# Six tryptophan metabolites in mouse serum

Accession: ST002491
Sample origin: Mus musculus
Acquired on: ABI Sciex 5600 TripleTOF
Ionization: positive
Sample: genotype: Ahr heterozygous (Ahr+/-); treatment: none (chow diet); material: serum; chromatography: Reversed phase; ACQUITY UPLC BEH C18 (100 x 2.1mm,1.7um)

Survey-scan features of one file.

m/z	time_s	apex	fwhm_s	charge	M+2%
159.1139	202	8.5e1	23	-	-
204.0533	202	7.9e1	26	-	-
98.9614	202	5.2e1	28	-	-
53.0132	205	6.2e2	10	-	-
189.0432	205	3.6e2	8	-	-
256.9784	205	2.7e2	10	-	-
353.0857	205	2.5e2	8	-	-
164.9196	205	2.3e2	28	-	-
183.0637	205	1.1e2	16	-	-
412.1275	207	2.8e2	16	-	-
497.1003	207	1.9e2	34	-	-
431.1212	207	1.8e2	8	-	-
297.1446	210	1.9e3	13	1	-
140.0683	210	2.6e2	28	-	-
283.1277	210	2.4e2	16	-	-
332.9584	210	1.4e2	16	-	-
185.1139	210	1.0e2	13	-	-
614.1616	210	9.4e1	10	-	-
200.0349	212	2.6e2	10	-	-
185.0806	215	1.3e3	10	-	-
149.0587	215	4.8e2	10	-	-
167.0687	215	4.2e2	18	-	-
123.0440	215	2.4e2	39	-	-
130.0859	218	1.5e3	8	-	-
505.1014	218	3.8e2	23	-	-
194.1169	218	2.2e2	54	-	-
102.0913	218	2.1e2	10	-	-
71.9292	218	1.5e2	13	-	-
115.9624	218	9.6e1	36	-	-
137.0591	220	7.1e2	18	-	-
122.0962	220	2.0e2	13	-	-
404.1486	220	1.7e2	16	-	-
190.9321	220	1.4e2	47	-	-
119.0864	220	8.4e1	36	-	-
114.0907	220	8.0e1	34	-	-
201.0732	223	1.1e3	13	-	-
121.0645	223	2.8e2	16	-	-
187.0711	223	2.5e2	13	-	-
327.0748	223	1.8e2	16	-	-
193.0958	223	1.4e2	16	-	-
199.0957	225	3.8e2	13	-	-
257.0987	225	3.4e2	13	-	-
341.0948	225	2.4e2	18	-	-
82.9962	225	1.5e2	31	-	-
182.9621	225	1.3e2	16	-	-
159.9631	225	1.0e2	18	-	-
165.0538	228	8.0e2	18	-	-
173.0804	228	4.0e2	13	-	-
161.0950	228	1.7e2	34	-	-
149.0229	228	1.7e2	52	-	-
197.0770	231	6.7e2	13	-	-
274.0106	231	3.8e2	23	-	-
62.8659	231	1.1e2	34	-	-
134.0812	231	8.9e1	23	-	-
91.0537	233	2.7e2	13	-	-
98.9616	233	9.6e1	18	-	-
157.0816	236	6.0e2	16	-	-
182.0802	236	3.7e2	13	-	-
613.1619	236	3.1e2	21	-	-
210.9253	236	1.5e2	18	-	-
83.9960	236	1.0e2	34	-	-
121.0648	238	4.0e2	10	-	-
136.0751	238	3.5e2	18	-	-
169.0954	238	3.1e2	10	-	-
68.9933	238	3.0e2	26	-	-
142.9383	238	2.9e2	21	-	-
55.0117	238	1.8e2	39	-	-
276.9743	244	5.4e2	16	-	-
208.9433	244	2.1e2	26	-	-
272.1340	246	8.2e2	21	-	-
318.1672	246	3.4e2	18	-	-
335.1252	246	3.3e2	39	-	-
234.9468	246	1.3e2	34	-	-
307.5864	249	2.1e2	31	-	-
310.1124	249	1.1e2	36	-	-
84.9597	249	8.7e1	13	-	-
129.0533	249	7.6e1	16	-	-
224.0910	251	1.0e3	13	-	-
271.1159	251	9.5e2	16	-	-
445.1383	251	5.6e2	16	-	-
131.9288	251	1.9e2	54	-	-
182.9621	251	1.2e2	49	-	-
167.0691	251	1.2e2	21	-	-
53.8450	251	8.4e1	16	-	-
195.9124	254	2.0e2	28	-	-
308.0876	254	2.0e2	18	-	-
193.9204	254	2.0e2	18	-	-
190.9316	254	1.9e2	31	-	-
386.1569	254	1.9e2	31	-	-
199.0953	257	1.5e3	10	-	-
239.0887	257	9.7e2	10	-	-
230.1373	257	4.6e2	16	-	-
181.0846	257	3.4e2	13	-	-
163.0762	257	3.2e2	23	-	-
236.9399	257	1.8e2	96	-	-
185.0800	257	1.7e2	21	-	-
124.9647	257	1.4e2	88	-	-
279.0938	259	3.8e2	18	-	-
358.2027	259	3.3e2	18	-	-
613.1587	259	2.1e2	21	-	-
